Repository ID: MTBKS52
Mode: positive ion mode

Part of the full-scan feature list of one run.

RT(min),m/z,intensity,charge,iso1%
17.60,547.495,2.1e1,-,-
17.60,619.451,1.4e1,-,-
17.60,414.271,1.4e1,-,-
17.61,651.653,3.9e1,-,-
17.61,524.514,3.5e1,-,-
17.61,129.988,3.3e1,-,-
17.61,612.519,2.7e1,-,-
17.61,731.711,1.5e1,-,-
17.61,566.885,1.3e1,-,-
17.61,229.139,1.1e1,-,-
17.61,562.531,5.0e1,-,-
17.61,623.616,3.8e1,-,-
17.61,639.531,1.7e1,-,-
17.62,685.426,3.6e1,-,-
17.62,430.912,3.1e1,-,-
17.62,663.655,2.9e1,-,-
17.62,677.652,2.8e1,-,-
17.62,765.534,2.4e1,-,-
17.62,541.546,2.1e1,-,-
17.62,242.921,1.5e1,-,-
17.62,734.754,1.2e1,-,-
17.62,514.524,1.1e1,-,-
17.63,673.628,3.0e1,-,-
17.63,679.694,2.7e1,-,-
17.63,695.484,2.2e1,-,-
17.63,415.293,2.2e1,-,-
17.64,642.573,4.4e1,-,-
17.64,560.502,3.3e1,-,-
17.64,684.632,3.0e1,-,-
17.64,429.322,2.7e1,-,-
17.64,313.237,2.6e1,-,-
17.64,523.482,2.3e1,-,-
17.64,526.428,1.3e1,-,-
17.65,158.964,4.4e1,-,-
17.65,750.518,4.3e1,-,-
17.65,615.525,3.4e1,-,-
17.65,551.531,3.2e1,-,-
17.65,537.507,2.8e1,-,-
17.65,571.457,2.7e1,-,-
17.66,536.514,4.3e1,-,-
17.66,587.527,2.9e1,-,-
17.66,469.913,2.4e1,-,-
17.66,583.596,2.4e1,-,-
17.66,557.470,2.3e1,-,-
17.66,589.534,4.4e1,-,-
17.66,661.623,4.0e1,-,-
17.66,572.505,3.1e1,-,-
17.66,509.490,2.2e1,-,-
17.66,530.457,1.7e1,-,-
17.67,678.673,5.1e1,-,-
17.67,553.539,4.5e1,-,-
17.67,526.522,4.1e1,-,-
17.67,581.569,3.9e1,-,-
17.67,670.623,3.5e1,-,-
17.67,534.495,3.4e1,-,-
17.67,694.486,3.3e1,-,-
17.67,672.640,3.2e1,-,-
17.67,645.602,2.6e1,-,-
17.67,443.324,2.5e1,-,-
17.67,473.322,1.9e1,-,-
17.68,694.681,3.2e1,-,-
17.68,751.530,2.7e1,-,-
17.68,511.493,2.3e1,-,-
17.68,135.004,1.5e1,-,-
17.68,326.883,1.3e1,-,-
17.69,158.968,2.8e1,-,-
17.69,708.698,2.6e1,-,-
17.69,273.169,2.2e1,-,-
17.69,507.470,2.0e1,-,-
17.70,563.525,4.3e1,-,-
17.70,560.513,4.2e1,-,-
17.70,510.486,4.1e1,-,-
17.70,647.627,4.0e1,-,-
17.70,528.536,2.7e1,-,-
17.70,366.323,2.0e1,-,-
17.71,536.503,5.0e1,-,-
17.71,548.506,4.5e1,-,-
17.71,508.486,2.9e1,-,-
17.71,517.440,2.6e1,-,-
17.71,304.981,1.7e1,-,-
17.71,371.283,1.6e1,-,-
17.72,589.525,5.0e1,-,-
17.72,607.581,4.3e1,-,-
17.72,614.543,4.2e1,-,-
17.72,546.492,3.0e1,-,-
17.72,482.819,1.4e1,-,-
17.72,697.621,1.4e1,-,-
17.72,688.675,4.0e1,-,-
17.72,690.682,3.8e1,-,-
17.72,587.516,3.7e1,-,-
17.72,656.601,3.4e1,-,-
17.72,627.558,3.0e1,-,-
17.72,586.523,3.0e1,-,-
17.72,504.441,2.1e1,-,-
17.72,691.501,2.0e1,-,-
17.72,261.120,1.3e1,-,-
17.73,574.528,4.6e1,-,-
17.73,551.515,4.5e1,-,-
17.73,600.537,4.4e1,-,-
17.73,522.497,3.9e1,-,-
